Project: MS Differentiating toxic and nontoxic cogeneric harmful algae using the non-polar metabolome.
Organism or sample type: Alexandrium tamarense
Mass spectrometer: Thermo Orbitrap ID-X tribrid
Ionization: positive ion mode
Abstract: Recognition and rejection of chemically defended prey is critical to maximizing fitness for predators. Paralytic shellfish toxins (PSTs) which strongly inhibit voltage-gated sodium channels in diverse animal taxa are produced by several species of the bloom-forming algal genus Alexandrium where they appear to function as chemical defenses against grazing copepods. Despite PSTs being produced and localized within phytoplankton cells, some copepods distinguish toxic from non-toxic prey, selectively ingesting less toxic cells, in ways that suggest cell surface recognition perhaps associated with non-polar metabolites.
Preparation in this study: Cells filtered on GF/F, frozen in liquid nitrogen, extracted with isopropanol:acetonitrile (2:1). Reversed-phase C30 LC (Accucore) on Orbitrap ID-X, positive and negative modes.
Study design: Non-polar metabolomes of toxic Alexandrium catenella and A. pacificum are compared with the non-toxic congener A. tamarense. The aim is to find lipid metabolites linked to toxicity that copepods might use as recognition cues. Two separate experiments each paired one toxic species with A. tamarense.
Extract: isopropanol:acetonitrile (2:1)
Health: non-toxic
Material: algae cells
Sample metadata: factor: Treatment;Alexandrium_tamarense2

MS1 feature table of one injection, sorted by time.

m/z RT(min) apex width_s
828.605 2.38 8.1e5 3
792.561 2.38 7.7e5 4
843.577 2.38 7.5e5 3
897.559 2.38 7.3e5 6
846.573 2.39 1.7e6 10
748.407 2.39 1.1e6 3
411.347 2.39 1.0e6 8
475.376 2.40 2.0e6 4
670.510 2.40 1.8e6 4
864.583 2.40 1.7e6 6
844.521 2.40 1.4e6 4
794.578 2.40 1.4e6 3
457.350 2.40 1.0e6 3
693.434 2.40 9.1e5 3
850.604 2.40 7.7e5 4
340.394 2.40 7.5e5 3
690.533 2.41 6.0e6 3
353.266 2.41 5.6e6 3
708.543 2.41 4.5e6 3
815.527 2.41 2.5e6 2
685.578 2.41 2.5e6 3
703.588 2.41 2.4e6 3
533.255 2.41 2.1e6 3
433.329 2.41 2.0e6 3
374.307 2.41 2.0e6 3
683.544 2.41 1.9e6 2
453.394 2.41 1.7e6 5
920.586 2.41 1.5e6 3
848.589 2.41 1.3e6 4
798.537 2.41 1.2e6 3
896.556 2.41 1.2e6 9
850.498 2.41 1.2e6 4
756.456 2.41 1.0e6 3
878.578 2.41 9.9e5 4
348.311 2.41 9.6e5 3
533.418 2.41 8.1e5 6
846.536 2.42 2.5e6 5
626.484 2.42 2.2e6 3
713.511 2.42 2.0e6 3
331.284 2.42 2.0e6 3
313.274 2.42 1.9e6 3
631.439 2.42 1.3e6 3
406.329 2.42 1.2e6 6
826.568 2.42 9.4e5 5
545.418 2.42 8.9e5 3
173.449 2.42 8.3e5 6
473.360 2.42 8.1e5 3
599.410 2.42 7.5e5 6
577.350 2.43 1.8e6 3
613.352 2.43 1.0e6 3
572.395 2.43 2.9e6 3
918.609 2.43 2.7e6 8
735.556 2.43 2.4e6 3
408.308 2.43 2.0e6 4
582.458 2.43 2.0e6 3
497.324 2.43 1.7e6 3
587.413 2.43 1.2e6 3
379.282 2.43 1.1e6 2
659.392 2.43 1.1e6 4
657.455 2.43 1.1e6 6
669.434 2.43 1.1e6 3
812.589 2.43 1.1e6 5
338.342 2.43 9.9e5 12
425.363 2.43 9.2e5 10
745.508 2.43 8.7e5 5
447.345 2.43 8.0e5 5
734.559 2.43 7.6e5 4
228.196 2.43 7.3e5 12
717.545 2.44 3.9e6 3
778.502 2.44 1.8e6 3
654.437 2.44 1.6e6 4
712.590 2.44 1.5e6 3
492.368 2.44 1.3e6 3
730.600 2.44 1.2e6 3
503.407 2.44 1.1e6 5
395.352 2.44 1.1e6 4
716.549 2.44 1.1e6 3
443.316 2.44 9.1e5 3
744.541 2.44 7.4e5 4
798.573 2.45 3.4e6 3
829.542 2.45 1.9e6 3
538.431 2.45 1.7e6 3
740.552 2.45 1.7e6 4
481.425 2.45 1.1e6 7
543.387 2.45 1.1e6 2
702.479 2.45 1.1e6 3
743.561 2.45 8.9e5 2
613.429 2.45 8.8e5 3
650.463 2.45 7.7e5 4
818.578 2.46 2.0e6 5
702.494 2.46 1.5e6 4
600.426 2.46 8.1e5 3
638.442 2.46 7.6e5 9
681.434 2.47 4.6e6 4
714.494 2.47 3.8e6 3
719.450 2.47 3.6e6 3
696.526 2.47 3.0e6 4
960.633 2.47 2.3e6 3
866.578 2.47 1.5e6 3
498.452 2.47 1.5e6 8
604.457 2.47 1.4e6 4
494.405 2.47 1.1e6 3
609.413 2.47 1.0e6 3
760.573 2.48 3.4e6 4
742.526 2.48 2.7e6 3
664.478 2.48 2.4e6 4
619.418 2.48 1.2e6 5
902.395 2.48 1.0e6 3
746.520 2.48 8.6e5 3
904.594 2.49 5.7e6 7
746.557 2.49 4.9e6 3
878.614 2.49 1.5e6 4
910.556 2.49 1.4e6 3
883.570 2.49 1.3e6 3
642.494 2.49 1.2e6 4
409.452 2.49 1.1e6 3
564.447 2.49 1.1e6 4
906.646 2.49 7.7e5 3
700.479 2.50 5.7e6 3
888.599 2.50 3.4e6 7
715.460 2.50 3.1e6 3
713.462 2.50 2.7e6 3
770.557 2.50 2.2e6 3
886.583 2.50 2.1e6 6
784.573 2.50 1.9e6 3
656.452 2.50 1.6e6 6
614.463 2.50 1.3e6 5
843.594 2.50 1.0e6 7
568.530 2.50 9.5e5 7
554.463 2.50 8.5e5 3
496.473 2.50 7.4e5 9
764.487 2.51 6.3e6 3
652.500 2.51 3.0e6 4
431.384 2.51 1.5e6 9
512.467 2.51 1.2e6 7
407.313 2.51 1.2e6 3
484.436 2.51 1.0e6 8
520.421 2.51 9.7e5 4
876.662 2.51 7.3e5 3
409.329 2.52 4.8e6 3
804.562 2.52 3.3e6 7
705.434 2.52 2.2e6 4
404.373 2.52 2.0e6 3
583.364 2.52 1.6e6 7
786.552 2.52 1.1e6 6
756.541 2.52 7.6e5 4
504.368 2.52 7.6e5 4
868.570 2.52 7.6e5 7
788.567 2.53 1.9e6 8
600.447 2.53 1.4e6 3
526.483 2.53 1.4e6 9
317.248 2.53 1.2e6 3
405.213 2.53 1.0e6 7
510.436 2.53 9.5e5 3
605.402 2.53 9.5e5 3
596.525 2.53 7.5e5 12
728.510 2.54 5.7e6 4
578.409 2.54 2.4e6 10
854.614 2.54 1.5e6 3
640.457 2.54 1.2e6 8
625.425 2.54 1.0e6 5
606.440 2.54 9.6e5 8
684.541 2.54 8.5e5 8
505.329 2.54 8.3e5 3
624.556 2.54 8.0e5 8
670.525 2.54 7.8e5 6
917.591 2.54 5.7e6 3
934.617 2.54 5.4e6 3
962.648 2.54 4.7e6 3
950.635 2.54 2.3e6 3
483.347 2.54 1.0e6 4
466.410 2.54 8.5e5 3
863.559 2.54 8.1e5 3
881.570 2.54 7.7e5 3
608.473 2.55 1.9e6 3
628.473 2.56 9.5e5 3
830.578 2.56 8.5e5 6
702.494 2.57 3.5e6 4
730.526 2.57 2.3e6 3
714.446 2.57 1.8e6 3
772.573 2.57 1.5e6 4
658.468 2.57 1.4e6 4
786.588 2.57 1.2e6 3
926.636 2.57 7.5e5 3
583.415 2.58 6.1e6 6
707.450 2.58 9.4e5 6
951.508 2.59 5.0e6 4
974.584 2.59 7.9e5 3
776.462 2.60 5.8e6 3
395.388 2.60 4.4e6 4
412.415 2.60 2.0e6 3
1875.071 2.60 1.1e6 2
678.494 2.61 4.2e6 4
546.437 2.61 2.1e6 4
293.248 2.61 1.9e6 3
564.447 2.61 1.8e6 3
852.599 2.61 1.3e6 5
706.526 2.61 7.9e5 4
496.342 2.61 7.8e5 2
828.547 2.61 7.6e5 3
776.438 2.62 2.6e6 3
767.509 2.62 2.5e6 3
806.557 2.62 9.8e5 3
683.450 2.63 4.2e6 3
442.473 2.63 3.8e6 3
436.342 2.63 1.7e6 3
826.532 2.63 1.2e6 3
482.457 2.63 1.2e6 3
936.569 2.64 4.5e6 3
413.266 2.64 4.3e6 3
992.682 2.64 3.7e6 3
826.604 2.64 3.4e6 3
848.513 2.64 2.1e6 3
744.541 2.64 2.1e6 2
465.430 2.64 2.0e6 3
385.390 2.64 1.7e6 3
455.334 2.64 1.5e6 2
753.612 2.64 1.2e6 4
342.350 2.64 1.2e6 3
806.534 2.64 1.2e6 2
583.364 2.64 1.2e6 2
547.440 2.64 9.4e5 3
409.368 2.64 8.6e5 2
726.494 2.64 8.5e5 6
461.360 2.64 7.6e5 2
704.510 2.65 2.5e6 5
703.680 2.65 2.4e6 3
754.526 2.65 2.1e6 4
759.481 2.65 1.7e6 4
880.594 2.65 1.6e6 4
869.574 2.65 1.5e6 7
343.263 2.65 1.4e6 3
810.573 2.65 1.3e6 3
173.448 2.65 8.6e5 7
854.635 2.65 7.4e5 3
804.562 2.66 2.4e6 3
360.290 2.66 8.4e5 3
976.599 2.66 3.0e6 5
607.436 2.66 1.6e6 4
1032.662 2.66 8.9e5 4
755.521 2.67 2.0e6 3
788.567 2.67 2.0e6 6
684.484 2.67 1.7e6 7
875.584 2.67 1.5e6 3
668.489 2.67 1.5e6 9
705.513 2.67 1.2e6 5
880.540 2.67 9.9e5 4
693.473 2.67 8.1e5 4
368.425 2.68 3.5e6 4
756.541 2.68 2.7e6 4
654.494 2.68 1.8e6 5
868.570 2.68 1.7e6 6
642.473 2.68 1.1e6 7
666.473 2.68 9.7e5 5
1018.646 2.68 8.4e5 4
806.578 2.68 7.5e5 4
766.583 2.69 4.1e6 3
798.588 2.69 2.2e6 4
812.604 2.69 1.6e6 4
976.651 2.69 1.1e6 3
502.410 2.69 1.1e6 8
698.542 2.69 7.9e5 3
1709.011 2.69 7.9e5 3
1884.056 2.69 7.6e5 5
1004.682 2.69 7.5e5 3
780.541 2.69 7.5e5 2
830.614 2.70 3.6e6 6
708.484 2.70 2.7e6 7
660.484 2.70 2.3e6 7
593.441 2.70 2.2e6 4
561.415 2.70 2.1e6 3
611.452 2.70 1.8e6 3
578.409 2.70 1.3e6 3
655.489 2.70 1.1e6 3
869.648 2.70 1.0e6 3
864.692 2.70 8.9e5 4
659.450 2.70 8.4e5 7
669.492 2.70 7.7e5 5
656.510 2.71 4.8e6 3
730.583 2.71 4.2e6 3
698.557 2.71 3.9e6 3
792.541 2.71 3.5e6 3
712.572 2.71 2.7e6 3
828.599 2.71 1.8e6 4
724.557 2.71 1.2e6 4
713.439 2.71 8.5e5 5
583.415 2.72 5.6e6 6
832.573 2.72 5.1e6 3
416.373 2.72 2.2e6 4
436.342 2.72 1.9e6 3
393.298 2.72 1.7e6 6
478.389 2.72 1.0e6 4
654.515 2.72 8.0e5 3
634.437 2.73 2.3e6 4
625.425 2.73 1.3e6 4
388.342 2.73 1.1e6 9
540.499 2.73 1.0e6 9
792.518 2.74 4.5e6 3
765.603 2.74 3.6e6 3
708.416 2.74 3.0e6 3
722.431 2.74 2.3e6 3
666.369 2.74 1.8e6 4
746.596 2.74 1.6e6 3
739.606 2.74 1.5e6 2
500.395 2.74 1.2e6 4
764.606 2.74 1.1e6 2
661.465 2.74 9.7e5 3
697.444 2.74 9.7e5 4
606.509 2.74 9.6e5 3
857.610 2.74 9.0e5 5
402.339 2.74 8.9e5 2
610.489 2.74 8.0e5 3
843.594 2.74 7.8e5 3
839.563 2.74 7.4e5 3
710.499 2.75 5.9e6 6
381.298 2.75 4.4e6 2
760.647 2.75 4.2e6 3
742.637 2.75 4.2e6 3
647.450 2.75 3.7e6 3
621.311 2.75 2.6e6 3
715.455 2.75 2.1e6 4
955.539 2.75 1.9e6 3
643.293 2.75 1.7e6 2
777.456 2.75 1.1e6 3
694.466 2.75 1.0e6 3
359.316 2.75 9.9e5 3
644.489 2.75 9.4e5 10
741.641 2.75 8.9e5 3
759.651 2.75 8.7e5 2
505.350 2.75 7.6e5 3
772.500 2.76 5.3e6 3
1717.049 2.77 1.9e6 2
760.500 2.77 1.3e6 3
648.484 2.77 1.0e6 5
904.524 2.77 7.7e5 4
1555.921 2.77 3.1e6 4
331.227 2.77 2.4e6 3
696.484 2.77 2.0e6 4
758.557 2.77 1.5e6 3
767.473 2.77 1.5e6 3
854.577 2.77 1.4e6 4
1150.794 2.77 1.3e6 3
886.536 2.77 9.5e5 6
659.467 2.77 7.6e5 4
605.420 2.78 4.1e6 3
1741.050 2.78 2.1e6 3
680.531 2.78 1.1e6 5
810.496 2.78 9.8e5 4
811.511 2.78 8.8e5 3
642.494 2.79 4.7e6 6
694.504 2.79 3.2e6 7
868.594 2.79 1.1e6 3
332.230 2.79 9.6e5 3
1114.652 2.79 7.6e5 2
948.719 2.79 7.6e5 4
794.557 2.80 3.6e6 3
728.567 2.80 3.2e6 5
692.489 2.80 2.1e6 9
670.526 2.80 1.6e6 4
979.539 2.80 1.4e6 5
757.545 2.80 1.3e6 3
680.510 2.80 1.3e6 4
699.460 2.80 1.0e6 7
829.594 2.80 9.5e5 9
662.499 2.80 8.8e5 6
622.504 2.81 1.1e6 3
668.510 2.81 7.8e5 4
806.557 2.82 2.7e6 4
864.656 2.82 9.3e5 4
636.505 2.82 8.6e5 4
904.693 2.82 8.1e5 3
367.336 2.83 2.0e6 3
656.510 2.83 1.5e6 3
722.536 2.83 7.5e5 4
884.667 2.84 1.1e6 3
946.641 2.84 1.0e6 3
860.667 2.84 9.8e5 3
779.471 2.84 8.6e5 3
736.515 2.85 3.5e6 7
700.536 2.85 3.3e6 4
706.526 2.85 1.2e6 4
463.378 2.85 9.4e5 4
909.679 2.85 9.0e5 3
770.557 2.85 7.6e5 4
904.724 2.86 2.3e6 3
868.651 2.86 2.2e6 4
866.672 2.86 1.5e6 4
338.342 2.86 1.3e6 3
898.640 2.86 7.3e5 3
635.467 2.87 1.3e6 5
574.468 2.87 1.3e6 4
607.436 2.88 5.8e6 4
1559.952 2.88 4.7e6 4
769.489 2.88 1.6e6 4
1046.677 2.88 8.8e5 5
333.242 2.88 3.3e6 4
1004.630 2.88 2.4e6 5
718.526 2.88 2.2e6 4
688.536 2.88 1.7e6 4
848.625 2.88 1.5e6 6
